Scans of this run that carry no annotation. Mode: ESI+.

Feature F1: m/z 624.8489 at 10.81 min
++++ (50-100%): 622.032
+++ (15-50%): 226.954, 216.925, 623.041, 540.014, 158.968, 218.923
++ (4-15%): 477.975, 558.004, 621.495, 622.963, 311.301, 291.948, 413.985, 236.929, 393.979, 309.947, 355.144, 125.982, 285.005, 338.296, 455.966, 540.936, 219.045, 311.274, 342.324, 355.222, 475.984

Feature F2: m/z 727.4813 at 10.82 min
++++ (50-100%): 727.482
+++ (15-50%): 685.441
++ (4-15%): 686.442, 226.955, 687.436
+ (0-4%): 216.920, 685.320, 459.408, 158.968, 663.562, 183.006, 266.131, 679.549, 725.619, 243.942

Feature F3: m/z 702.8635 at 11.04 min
++++ (50-100%): 226.953
+++ (15-50%): 158.968
++ (4-15%): 362.925, 294.942, 227.957
+ (0-4%): 162.052, 430.912, 298.012, 322.284, 257.122, 700.624, 421.337, 228.955

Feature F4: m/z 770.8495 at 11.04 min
++++ (50-100%): 226.953
+++ (15-50%): 158.964
++ (4-15%): 294.934, 362.921, 430.915
+ (0-4%): 728.454, 227.943, 176.981, 727.505, 158.940, 727.465, 768.607, 701.571, 270.996, 339.187, 399.320, 162.993, 352.888, 702.865, 729.418, 200.943, 299.203, 396.976, 243.952, 169.966

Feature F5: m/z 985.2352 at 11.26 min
++++ (50-100%): 985.239
+++ (15-50%): 239.095, 299.064
++ (4-15%): 429.092, 226.953, 415.031, 359.028, 167.055, 355.076, 356.070, 431.083, 301.059, 430.087, 300.062, 225.046, 240.099, 360.027, 361.038
+ (0-4%): 432.088, 416.032, 358.062, 433.058, 357.053, 270.968, 286.012, 221.085, 419.004, 314.118

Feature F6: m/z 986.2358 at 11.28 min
++++ (50-100%): 986.233
++ (4-15%): 299.063, 226.954, 301.063, 359.027, 225.042, 300.059, 239.097, 360.023, 357.060, 241.089, 430.078, 227.040, 431.082, 167.062, 356.071, 240.103
+ (0-4%): 361.029, 416.026, 355.066, 168.066, 302.068, 362.936, 358.066, 363.031, 429.038, 243.097, 983.757

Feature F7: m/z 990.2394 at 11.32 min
++++ (50-100%): 987.232, 988.234, 986.242
+++ (15-50%): 990.235
++ (4-15%): 226.955, 988.027, 985.236
+ (0-4%): 985.185, 362.936, 243.943, 430.901, 158.967, 135.006, 379.911, 448.918, 986.860, 987.935, 583.881, 986.963, 326.926, 442.880, 270.992, 985.838, 239.096, 216.921, 985.704, 200.955, 413.225

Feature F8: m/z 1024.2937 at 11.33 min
++++ (50-100%): 299.065, 355.070
+++ (15-50%): 429.089, 359.031, 239.096, 226.948, 167.056, 300.063, 356.070, 301.067, 503.095, 415.038, 295.107
++ (4-15%): 418.996, 430.081, 240.101, 360.027, 281.052, 225.043, 239.066, 361.018, 373.074, 158.972, 357.066, 417.035, 294.939, 169.055, 313.111

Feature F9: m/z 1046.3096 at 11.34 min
++++ (50-100%): 226.952
+++ (15-50%): 362.920, 430.909
++ (4-15%): 158.962, 147.078, 498.905, 200.964, 702.850, 603.869, 228.961, 296.933, 498.872, 566.867, 294.941, 977.679, 366.964, 586.885, 499.918

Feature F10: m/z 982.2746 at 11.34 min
++++ (50-100%): 299.060, 239.096, 355.066, 359.029, 429.087
+++ (15-50%): 225.041, 167.058, 356.073, 503.106, 300.059, 360.028, 430.092, 301.061, 295.096, 373.072, 240.098, 369.122, 284.997, 415.024, 226.954, 149.050, 357.065, 431.087, 504.101
++ (4-15%): 361.023, 241.089, 416.035, 505.105

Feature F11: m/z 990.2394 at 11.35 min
++++ (50-100%): 987.231, 988.232, 986.237
++ (4-15%): 226.952, 985.237, 158.964, 988.029, 986.942, 430.907
+ (0-4%): 378.916, 362.917, 566.877, 294.953, 986.891, 987.770, 362.892, 447.909, 190.905, 359.991, 515.821, 380.960, 190.977

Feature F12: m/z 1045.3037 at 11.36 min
++++ (50-100%): 226.953
+++ (15-50%): 430.909, 362.928, 158.968, 227.954
++ (4-15%): 294.930, 498.902, 566.871, 243.939, 431.913, 634.898, 298.022

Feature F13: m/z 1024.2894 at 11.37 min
++++ (50-100%): 299.062, 239.097
+++ (15-50%): 355.066, 226.954, 359.031, 167.057, 429.084, 301.060, 240.099, 415.042, 225.044, 356.068, 241.085, 431.079, 360.024
++ (4-15%): 504.117, 373.069, 503.096, 295.100, 357.067, 361.022, 429.030, 430.065, 300.052, 313.113, 417.028, 432.091, 362.927

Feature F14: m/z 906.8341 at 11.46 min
++++ (50-100%): 226.954
+++ (15-50%): 362.925, 430.916, 158.968
++ (4-15%): 498.901, 294.939, 226.875
+ (0-4%): 363.926, 431.869, 227.960, 227.937, 431.073, 643.605, 129.988, 296.010, 566.873, 202.954, 226.832, 158.930

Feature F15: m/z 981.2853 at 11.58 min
++++ (50-100%): 239.094, 299.065, 359.025, 355.071
+++ (15-50%): 167.057, 429.088, 356.071, 226.956, 225.044, 360.032, 430.083, 300.067, 240.096, 301.055, 415.034, 295.102, 373.083, 503.103, 505.109
++ (4-15%): 357.065, 270.981, 431.076, 241.094, 504.106, 303.018, 281.051, 369.120, 168.060

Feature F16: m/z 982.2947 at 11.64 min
++++ (50-100%): 299.064, 239.098, 355.068, 226.955, 359.031, 167.060, 225.044, 429.090
+++ (15-50%): 430.088, 300.066, 503.103, 356.073, 361.027, 417.041, 301.058, 299.027, 415.030, 285.024, 431.078, 472.905, 241.093, 221.087, 416.028, 505.107
++ (4-15%): 360.001, 369.101, 313.120, 419.013

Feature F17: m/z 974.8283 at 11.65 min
++++ (50-100%): 226.953
+++ (15-50%): 362.926, 430.917, 294.940, 498.891
++ (4-15%): 566.885, 369.127, 359.030, 634.827, 158.968, 634.885, 216.946, 227.958, 176.977, 362.658, 358.951, 809.591, 162.054, 243.932, 135.011, 363.921, 415.055, 567.888
+ (0-4%): 341.198

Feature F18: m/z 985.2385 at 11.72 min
++++ (50-100%): 985.238
+++ (15-50%): 239.101, 226.949, 299.051, 355.078, 301.046, 359.022
++ (4-15%): 356.069, 431.087, 241.094, 357.062, 505.110, 169.053, 270.966, 361.027, 418.026, 294.946, 430.096, 299.025, 300.046, 360.038, 225.031, 415.029, 419.006, 578.984, 227.049, 222.083, 240.093

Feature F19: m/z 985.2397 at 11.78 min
++++ (50-100%): 985.240
+++ (15-50%): 226.952, 299.060, 167.060, 359.025
++ (4-15%): 239.099, 301.068, 225.037, 240.083, 429.091, 429.070, 360.032, 158.965, 361.028, 356.077, 430.090, 431.070, 417.030, 362.931, 302.058, 300.051, 356.032, 239.053, 241.083, 227.024, 415.038, 295.115, 355.064

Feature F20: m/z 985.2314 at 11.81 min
++++ (50-100%): 985.235
+++ (15-50%): 299.063
++ (4-15%): 359.022, 226.957, 429.082, 239.093, 355.067, 225.048, 300.056, 301.061, 167.060, 158.962, 299.027, 357.070, 356.074, 241.089, 430.908, 369.117, 357.051, 294.933, 360.027, 504.113, 415.016, 285.016, 415.040, 416.025, 240.082, 430.100

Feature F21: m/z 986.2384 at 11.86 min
++++ (50-100%): 986.237
+++ (15-50%): 226.950, 299.055, 239.092, 357.066
++ (4-15%): 361.017, 356.069, 240.097, 430.092, 362.932, 702.860, 225.044, 416.038, 723.490, 294.907, 784.546, 406.937, 167.060, 782.837, 312.029, 227.039, 436.123, 198.957, 578.837

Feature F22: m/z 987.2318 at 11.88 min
++++ (50-100%): 987.226, 985.243
+++ (15-50%): 226.952
++ (4-15%): 301.058, 447.907, 362.920, 294.927, 239.095, 200.957, 302.058, 158.967, 226.910, 357.077, 985.059, 149.052, 243.936, 355.061, 299.055, 361.034, 429.096, 415.028, 431.076, 501.942, 182.108, 357.050

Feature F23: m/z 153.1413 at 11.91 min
++++ (50-100%): 153.142
++ (4-15%): 125.111, 111.098, 98.094, 123.100

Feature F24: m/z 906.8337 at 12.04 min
++++ (50-100%): 226.953
+++ (15-50%): 362.927, 430.912, 294.939
++ (4-15%): 158.965, 362.881, 498.902, 227.958
+ (0-4%): 566.874, 634.887, 431.895, 200.948, 297.994, 499.900, 634.796, 903.713, 436.914, 363.931

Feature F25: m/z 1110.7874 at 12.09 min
++++ (50-100%): 226.956, 430.916, 362.930
+++ (15-50%): 498.897, 566.886, 294.940
++ (4-15%): 634.856, 158.969, 634.903, 702.859, 770.846, 431.905, 270.971, 301.000, 363.905, 431.957, 770.784, 635.881, 227.958, 440.158, 719.859, 388.081, 608.883, 420.897, 1089.773

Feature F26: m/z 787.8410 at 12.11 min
++++ (50-100%): 226.952
+++ (15-50%): 158.966, 243.943, 200.956, 184.077, 362.927
++ (4-15%): 310.915, 294.933, 447.902, 379.908, 175.959, 290.920, 545.863, 362.890, 515.891, 226.910, 228.962, 270.973, 378.906, 448.951, 785.697, 227.955, 310.827, 741.555, 124.074, 784.520

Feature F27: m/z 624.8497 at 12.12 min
++++ (50-100%): 622.030
+++ (15-50%): 226.956, 158.965, 216.924
++ (4-15%): 623.029, 623.064, 200.955, 218.926, 540.007, 455.967, 622.991, 477.973, 558.004, 476.004, 393.956, 121.002, 125.998, 200.921, 134.977, 216.888
+ (0-4%): 135.007, 331.957, 121.091, 158.943, 272.111, 309.953, 286.967, 350.936

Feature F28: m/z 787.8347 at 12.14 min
++++ (50-100%): 226.952
+++ (15-50%): 184.075, 243.945
++ (4-15%): 158.968, 362.918, 294.946, 185.079, 200.922, 311.920, 447.891, 379.918, 294.922, 310.931, 243.887
+ (0-4%): 785.677, 731.503, 270.983, 366.970, 430.912, 200.960, 102.135, 107.964, 176.059, 186.085, 242.914, 110.089

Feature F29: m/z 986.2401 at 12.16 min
++++ (50-100%): 986.241
+++ (15-50%): 226.954
++ (4-15%): 158.970, 226.926, 362.923, 294.932, 243.934, 218.928, 447.906, 797.787, 378.919
+ (0-4%): 360.022, 719.870, 200.956, 819.527, 421.861, 782.576, 420.883, 430.895, 634.859, 252.054, 148.037, 515.859, 983.804, 216.922, 683.650, 813.695, 168.059

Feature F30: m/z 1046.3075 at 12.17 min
++++ (50-100%): 226.953
+++ (15-50%): 430.914, 294.937, 362.926, 158.965, 498.905
++ (4-15%): 336.933, 200.953, 472.906, 227.955, 676.834, 499.901, 286.996, 420.873, 636.789, 566.871, 693.855, 228.956, 573.841, 556.827, 363.901, 319.858, 923.281, 907.522, 908.561, 431.933, 447.812, 709.855

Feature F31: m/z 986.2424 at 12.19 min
++++ (50-100%): 986.242, 226.953
+++ (15-50%): 158.972
++ (4-15%): 362.933, 200.959, 430.926, 782.550, 378.923, 783.556, 286.992, 472.908, 634.877, 439.155, 498.913, 447.909, 430.893, 216.921, 582.876, 184.084, 404.924, 446.890, 420.886
+ (0-4%): 444.963, 917.556, 498.878, 422.877, 174.953, 371.145

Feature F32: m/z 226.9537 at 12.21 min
++++ (50-100%): 162.997
+++ (15-50%): 164.995
++ (4-15%): 172.996, 162.954, 158.968, 186.009

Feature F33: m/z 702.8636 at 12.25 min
++++ (50-100%): 226.953
+++ (15-50%): 158.967
++ (4-15%): 362.926, 430.916
+ (0-4%): 294.937, 227.955, 228.954, 362.859

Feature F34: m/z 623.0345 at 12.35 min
++++ (50-100%): 540.007, 623.034
+++ (15-50%): 477.986, 558.015, 393.968, 331.954, 415.968, 476.004
++ (4-15%): 351.957, 455.985, 413.960, 541.012, 289.948, 311.951, 457.978, 333.947, 478.992, 290.919, 373.956, 416.964, 395.967, 291.940, 354.940, 415.932, 435.983, 353.946, 476.979, 393.903

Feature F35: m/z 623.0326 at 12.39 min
++++ (50-100%): 540.002, 623.032
+++ (15-50%): 477.986, 558.017, 455.990, 393.969, 475.992, 413.975, 415.974
++ (4-15%): 331.956, 541.004, 457.992, 289.945, 351.968, 287.946, 557.956, 493.999, 292.924, 269.940, 353.945, 204.983, 291.938, 539.880, 411.976, 394.973, 373.958, 371.972, 274.930

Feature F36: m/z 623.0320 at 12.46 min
++++ (50-100%): 540.006, 623.034
+++ (15-50%): 477.990, 558.013, 393.972, 475.995, 455.985, 415.967
++ (4-15%): 413.980, 351.959, 331.955, 541.000, 478.982, 289.939, 457.985, 395.962, 311.947, 269.945, 352.949, 539.909, 204.975, 411.986, 559.032, 353.958
+ (0-4%): 125.997, 168.003, 291.943, 274.938

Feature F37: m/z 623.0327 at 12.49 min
++++ (50-100%): 540.007, 623.035
+++ (15-50%): 477.989, 558.017, 475.993, 393.968, 455.987, 415.974, 541.006
++ (4-15%): 413.978, 289.946, 331.956, 351.963, 291.938, 457.984, 353.961, 395.971, 559.015, 329.956, 371.971, 125.997, 494.011, 311.945, 478.996, 247.935, 333.952, 416.963, 290.929

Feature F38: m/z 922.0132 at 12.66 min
++++ (50-100%): 301.142
+++ (15-50%): 922.007, 302.148
++ (4-15%): 643.977, 123.066, 173.028

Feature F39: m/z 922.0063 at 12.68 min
++++ (50-100%): 301.137
+++ (15-50%): 922.016, 302.143
++ (4-15%): 643.987, 629.913, 303.139, 853.979

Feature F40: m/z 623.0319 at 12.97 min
++++ (50-100%): 540.006, 623.031
+++ (15-50%): 477.990, 558.018, 475.991, 393.973, 455.986, 413.978, 415.973
++ (4-15%): 331.951, 541.011, 351.959, 289.944, 290.931, 287.951, 457.987, 559.018, 478.994, 291.939, 269.937, 125.996, 353.956, 333.950, 349.961, 274.933, 352.940, 373.963, 329.954

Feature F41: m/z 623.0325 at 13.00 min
++++ (50-100%): 540.005, 623.032
+++ (15-50%): 477.990, 558.018, 475.993, 393.969, 455.985, 413.976, 415.978
++ (4-15%): 331.953, 541.005, 351.961, 457.986, 353.956, 289.944, 478.990, 125.998, 391.976, 309.955, 204.977, 416.959, 329.959, 559.026, 269.940, 287.949
+ (0-4%): 352.939, 290.924, 373.963

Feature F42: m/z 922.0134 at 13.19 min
++++ (50-100%): 301.142, 922.020
++ (4-15%): 302.145, 644.017, 301.078, 302.063

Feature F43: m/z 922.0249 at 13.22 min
++++ (50-100%): 301.137, 922.023
+++ (15-50%): 644.016, 302.138
++ (4-15%): 301.086, 622.034, 644.975, 271.842

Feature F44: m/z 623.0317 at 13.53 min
++++ (50-100%): 540.007, 623.032
+++ (15-50%): 477.988, 558.014, 393.971, 455.987, 475.995
++ (4-15%): 331.955, 415.973, 413.975, 541.010, 351.958, 457.985, 289.945, 353.956, 290.932, 333.949, 373.966, 291.941, 287.947, 557.942, 329.963, 125.995, 559.025
+ (0-4%): 395.968, 478.988, 493.998, 352.945

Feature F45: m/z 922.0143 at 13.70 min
++++ (50-100%): 922.013, 301.140
++ (4-15%): 622.018, 302.131, 301.952, 494.747, 301.056, 154.967, 545.867

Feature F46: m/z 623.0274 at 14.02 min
++++ (50-100%): 540.002, 623.027
+++ (15-50%): 477.986, 558.012, 393.969, 475.991, 455.987, 413.977
++ (4-15%): 415.968, 541.004, 331.952, 351.958, 289.943, 457.985, 353.953, 395.963, 291.941, 478.988, 329.955, 269.932, 373.963, 333.944
+ (0-4%): 493.999, 290.925, 559.008, 125.995, 411.977, 274.932

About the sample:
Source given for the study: animalia
Instrument: maXis
Preparation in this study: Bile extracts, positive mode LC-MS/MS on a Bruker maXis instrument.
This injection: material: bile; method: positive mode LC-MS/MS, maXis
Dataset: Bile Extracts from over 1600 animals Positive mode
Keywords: Bile Acids, Animals, Bile Salts
